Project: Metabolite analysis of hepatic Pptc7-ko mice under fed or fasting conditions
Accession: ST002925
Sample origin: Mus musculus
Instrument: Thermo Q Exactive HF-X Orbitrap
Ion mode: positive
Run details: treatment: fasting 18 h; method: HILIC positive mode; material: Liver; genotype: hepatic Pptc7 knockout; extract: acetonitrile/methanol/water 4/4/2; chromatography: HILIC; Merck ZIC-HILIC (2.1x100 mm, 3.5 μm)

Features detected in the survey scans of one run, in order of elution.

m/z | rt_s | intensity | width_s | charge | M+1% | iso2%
659.4037 | 520 | 6.9e5 | 4 | 1 | 42 | -
281.9514 | 520 | 4.6e5 | 34 | - | - | -
271.9723 | 520 | 4.1e5 | 46 | - | - | -
433.0037 | 520 | 3.3e5 | 34 | - | - | -
158.1173 | 521 | 1.2e6 | 7 | 1 | 11 | -
597.3325 | 521 | 5.9e5 | 4 | 1 | 35 | -
178.0893 | 521 | 4.9e5 | 12 | - | - | -
116.1071 | 521 | 4.3e6 | 8 | 1 | 7 | -
216.1203 | 522 | 1.0e6 | 5 | - | - | -
164.0737 | 522 | 7.7e5 | 5 | - | - | -
194.1384 | 522 | 4.6e5 | 5 | - | - | -
351.0007 | 522 | 6.3e5 | 36 | 1 | 11 | -
118.0976 | 522 | 4.4e5 | 3 | - | - | -
288.0298 | 523 | 3.5e5 | 36 | - | - | -
187.9984 | 523 | 3.3e5 | 47 | - | - | -
268.9978 | 525 | 3.7e6 | 47 | 1 | 7 | -
202.1182 | 525 | 4.9e5 | 6 | - | - | -
154.0835 | 526 | 4.4e5 | 5 | - | - | -
129.0658 | 526 | 3.8e5 | 6 | - | - | -
189.1342 | 527 | 4.4e5 | 4 | - | - | -
364.0158 | 528 | 8.5e5 | 36 | - | - | -
183.0612 | 528 | 4.7e5 | 44 | - | - | -
596.3546 | 528 | 3.3e5 | 5 | 1 | 37 | -
176.1278 | 528 | 4.1e5 | 5 | - | - | -
329.0063 | 529 | 1.0e6 | 35 | 1 | 17 | -
206.0271 | 529 | 6.7e5 | 47 | - | - | -
107.9670 | 531 | 8.1e5 | 25 | - | - | -
85.0288 | 531 | 3.5e5 | 5 | - | - | -
254.1357 | 532 | 3.0e6 | 5 | 1 | 13 | -
133.0316 | 532 | 1.4e6 | 6 | - | - | -
194.0219 | 532 | 8.9e5 | 7 | - | - | -
104.0531 | 532 | 4.4e5 | 6 | - | - | -
282.1190 | 533 | 1.5e6 | 3 | 1 | 9 | -
130.0862 | 533 | 1.2e6 | 8 | 1 | 7 | -
102.0375 | 533 | 5.2e5 | 7 | - | - | -
265.1765 | 533 | 4.2e5 | 16 | - | - | -
206.0396 | 534 | 4.4e5 | 6 | - | - | -
79.9902 | 535 | 8.0e5 | 19 | - | - | -
106.0458 | 535 | 3.5e5 | 79 | - | - | -
162.0758 | 536 | 8.5e5 | 8 | 1 | 7 | -
206.0771 | 539 | 3.7e6 | 65 | - | - | -
344.9838 | 539 | 2.5e6 | 35 | 1 | 9 | -
103.0869 | 539 | 1.7e6 | 5 | 1 | 5 | -
304.0074 | 539 | 1.4e6 | 37 | 1 | 10 | -
420.9697 | 539 | 1.2e6 | 32 | - | - | -
263.0309 | 539 | 7.6e5 | 42 | - | - | -
426.9868 | 539 | 7.0e5 | 35 | - | - | -
404.9923 | 539 | 6.0e5 | 35 | - | - | -
225.0290 | 539 | 5.7e5 | 57 | - | - | -
379.9933 | 540 | 9.9e5 | 35 | - | - | -
502.9727 | 540 | 5.2e5 | 32 | - | - | -
118.0863 | 542 | 4.5e5 | 16 | - | - | -
202.1546 | 543 | 1.8e6 | 6 | 1 | 11 | -
166.0833 | 543 | 1.5e6 | 6 | 1 | 9 | -
323.0394 | 543 | 1.0e6 | 52 | - | - | -
128.9534 | 543 | 4.4e5 | 37 | - | - | -
143.1177 | 543 | 2.7e6 | 5 | 1 | 7 | -
126.0913 | 543 | 2.0e6 | 5 | 1 | 8 | -
276.1799 | 543 | 1.1e6 | 4 | 1 | 13 | -
162.0134 | 543 | 7.6e5 | 4 | - | - | -
338.9668 | 543 | 6.2e5 | 34 | 1 | 14 | -
225.0715 | 543 | 5.0e5 | 55 | - | - | -
124.0757 | 543 | 3.4e5 | 8 | - | - | -
339.0169 | 544 | 1.1e6 | 52 | - | - | -
185.0210 | 544 | 1.0e6 | 58 | - | - | -
199.0386 | 544 | 5.9e5 | 42 | - | - | -
208.0746 | 544 | 5.5e5 | 64 | - | - | -
278.9549 | 545 | 4.5e5 | 36 | - | - | -
223.0578 | 546 | 1.0e6 | 57 | - | - | -
117.1023 | 546 | 4.1e5 | 13 | - | - | -
178.1434 | 547 | 3.4e6 | 5 | 1 | 10 | -
148.0965 | 547 | 5.2e5 | 7 | - | - | -
188.1753 | 547 | 3.8e5 | 27 | 1 | 13 | -
154.1336 | 547 | 3.3e5 | 39 | - | - | -
225.2069 | 547 | 7.4e5 | 29 | - | - | -
241.0490 | 548 | 1.5e6 | 54 | - | - | -
244.1109 | 548 | 5.0e5 | 4 | - | - | -
139.0500 | 548 | 4.2e5 | 6 | - | - | -
139.0176 | 549 | 1.2e6 | 61 | - | - | -
297.9904 | 549 | 1.0e6 | 52 | 1 | 12 | -
265.1112 | 549 | 2.6e6 | 5 | 1 | 17 | 5
182.0314 | 549 | 2.6e6 | 60 | - | - | -
200.0226 | 549 | 1.3e6 | 46 | - | - | -
122.0713 | 549 | 1.0e6 | 5 | - | - | -
188.1100 | 549 | 9.8e5 | 7 | 1 | 13 | -
157.0969 | 549 | 9.4e5 | 5 | - | - | -
282.0129 | 549 | 4.9e5 | 53 | - | - | -
144.0476 | 550 | 5.1e5 | 5 | - | - | -
162.0134 | 550 | 5.5e5 | 3 | - | - | -
140.0015 | 551 | 3.3e6 | 60 | 1 | 5 | -
105.1104 | 551 | 1.1e6 | 2 | - | - | -
118.0187 | 551 | 6.1e5 | 7 | - | - | -
211.0993 | 551 | 6.0e5 | 4 | - | - | -
217.1655 | 551 | 4.8e5 | 7 | - | - | -
145.1081 | 551 | 4.6e5 | 3 | - | - | -
274.1639 | 551 | 4.4e5 | 5 | - | - | -
203.0764 | 551 | 3.8e5 | 7 | - | - | -
118.4011 | 552 | 2.2e6 | 3 | - | - | -
218.1495 | 552 | 9.1e5 | 5 | - | - | -
251.1959 | 552 | 8.6e5 | 5 | - | - | -
320.0388 | 552 | 7.5e5 | 7 | - | - | -
140.1751 | 552 | 6.9e5 | 5 | - | - | -
139.9596 | 552 | 5.5e5 | 4 | - | - | -
139.6631 | 552 | 5.3e5 | 6 | - | - | -
140.4748 | 552 | 4.9e5 | 6 | - | - | -
180.0440 | 552 | 4.6e5 | 61 | - | - | -
262.1868 | 552 | 4.2e5 | 2 | - | - | -
780.5504 | 552 | 3.8e6 | 2 | 1 | 51 | -
117.7725 | 552 | 2.2e6 | 3 | - | - | -
804.5498 | 552 | 1.2e6 | 2 | - | - | -
380.0595 | 552 | 1.1e6 | 6 | - | - | -
282.0792 | 552 | 8.2e5 | 6 | - | - | -
166.0545 | 552 | 7.1e5 | 57 | - | - | -
124.0241 | 552 | 5.7e5 | 60 | - | - | -
808.5781 | 552 | 5.2e5 | 7 | - | - | -
374.0427 | 552 | 4.6e5 | 8 | - | - | -
263.0846 | 552 | 4.4e5 | 7 | - | - | -
382.1898 | 552 | 3.9e5 | 4 | - | - | -
364.0816 | 552 | 3.9e5 | 6 | - | - | -
456.0456 | 552 | 3.9e5 | 6 | - | - | -
358.0648 | 552 | 3.8e5 | 6 | - | - | -
183.0242 | 552 | 3.6e5 | 45 | - | - | -
119.0833 | 553 | 4.1e6 | 6 | 1 | 5 | -
141.0650 | 553 | 1.1e6 | 6 | - | - | -
102.0553 | 553 | 7.5e5 | 55 | - | - | -
132.1381 | 553 | 6.6e5 | 8 | - | - | -
491.1216 | 553 | 3.8e5 | 2 | - | - | -
339.1372 | 553 | 3.8e5 | 3 | - | - | -
440.0681 | 553 | 3.2e5 | 5 | - | - | -
216.0539 | 553 | 3.5e6 | 5 | 1 | 9 | -
162.0498 | 553 | 3.4e6 | 6 | - | - | -
298.0568 | 553 | 3.3e6 | 5 | - | - | -
74.0970 | 553 | 2.6e6 | 31 | - | - | -
273.1206 | 553 | 1.7e6 | 3 | - | - | -
333.1326 | 553 | 1.5e6 | 4 | - | - | -
241.1029 | 553 | 1.2e6 | 6 | - | - | -
200.0763 | 553 | 1.1e6 | 5 | - | - | -
279.0623 | 553 | 8.4e5 | 7 | - | - | -
195.5989 | 553 | 7.8e5 | 3 | - | - | -
159.1125 | 553 | 7.7e5 | 5 | - | - | -
258.1438 | 553 | 7.1e5 | 5 | - | - | -
415.1354 | 553 | 5.3e5 | 5 | - | - | -
222.0707 | 554 | 1.7e6 | 6 | - | - | -
79.9902 | 554 | 1.2e6 | 8 | - | - | -
157.5727 | 554 | 7.7e5 | 5 | - | - | -
304.0738 | 554 | 4.5e5 | 7 | - | - | -
162.0757 | 555 | 4.5e5 | 29 | - | - | -
317.1551 | 555 | 3.8e5 | 4 | - | - | -
103.8470 | 555 | 3.7e5 | 5 | - | - | -
167.0482 | 556 | 2.4e6 | 58 | - | - | -
166.0510 | 556 | 1.8e6 | 64 | - | - | -
279.0381 | 556 | 1.3e6 | 16 | - | - | -
320.0644 | 556 | 9.0e5 | 14 | - | - | -
104.0511 | 556 | 6.0e5 | 4 | - | - | -
184.0451 | 556 | 4.8e5 | 49 | - | - | -
104.0878 | 557 | 9.7e5 | 7 | - | - | -
263.0606 | 557 | 9.5e5 | 15 | - | - | -
104.1634 | 557 | 5.0e5 | 4 | - | - | -
138.0547 | 559 | 1.9e6 | 5 | - | - | -
104.3679 | 559 | 1.6e6 | 7 | - | - | -
103.8477 | 559 | 1.5e6 | 9 | - | - | -
160.0366 | 559 | 6.2e5 | 5 | - | - | -
780.5498 | 560 | 2.1e6 | 3 | - | - | -
258.1694 | 560 | 8.5e5 | 8 | - | - | -
828.5494 | 560 | 6.7e5 | 3 | - | - | -
804.5481 | 560 | 6.2e5 | 6 | 1 | 51 | -
380.2549 | 560 | 4.4e5 | 4 | - | - | -
203.0521 | 562 | 7.0e5 | 7 | - | - | -
338.9668 | 562 | 4.7e5 | 20 | - | - | -
103.5676 | 562 | 3.7e5 | 7 | - | - | -
104.0397 | 562 | 1.3e6 | 5 | - | - | -
240.1200 | 562 | 6.6e5 | 6 | - | - | -
226.0444 | 562 | 3.9e5 | 5 | - | - | -
167.1540 | 563 | 1.2e6 | 66 | - | - | -
90.0917 | 563 | 7.5e5 | 46 | - | - | -
74.0969 | 564 | 1.7e6 | 3 | - | - | -
165.0542 | 564 | 1.4e6 | 5 | - | - | -
136.0755 | 564 | 1.7e6 | 5 | - | - | -
123.0439 | 564 | 5.3e5 | 5 | - | - | -
187.0362 | 564 | 4.9e5 | 4 | - | - | -
231.0000 | 564 | 4.8e5 | 4 | - | - | -
135.1207 | 565 | 2.8e6 | 6 | 1 | 6 | -
780.5494 | 565 | 1.2e6 | 5 | - | - | -
207.0789 | 565 | 6.6e5 | 4 | - | - | -
104.0516 | 567 | 6.1e5 | 5 | - | - | -
104.0877 | 567 | 4.5e5 | 8 | - | - | -
404.9922 | 567 | 3.7e5 | 14 | - | - | -
189.0866 | 568 | 4.1e6 | 5 | 1 | 9 | -
130.0497 | 568 | 2.3e6 | 5 | 1 | 5 | -
84.0812 | 568 | 9.9e5 | 4 | - | - | -
233.0503 | 568 | 7.2e5 | 6 | - | - | -
84.0448 | 568 | 6.2e5 | 5 | - | - | -
171.0760 | 568 | 5.1e5 | 6 | - | - | -
211.0685 | 569 | 3.9e6 | 5 | 1 | 10 | -
187.0362 | 569 | 4.3e5 | 2 | - | - | -
172.0600 | 569 | 4.1e5 | 5 | - | - | -
104.1640 | 569 | 3.6e5 | 7 | - | - | -
260.1487 | 569 | 1.6e6 | 5 | 1 | 12 | -
174.0497 | 569 | 6.0e5 | 6 | - | - | -
148.0965 | 569 | 3.7e5 | 5 | - | - | -
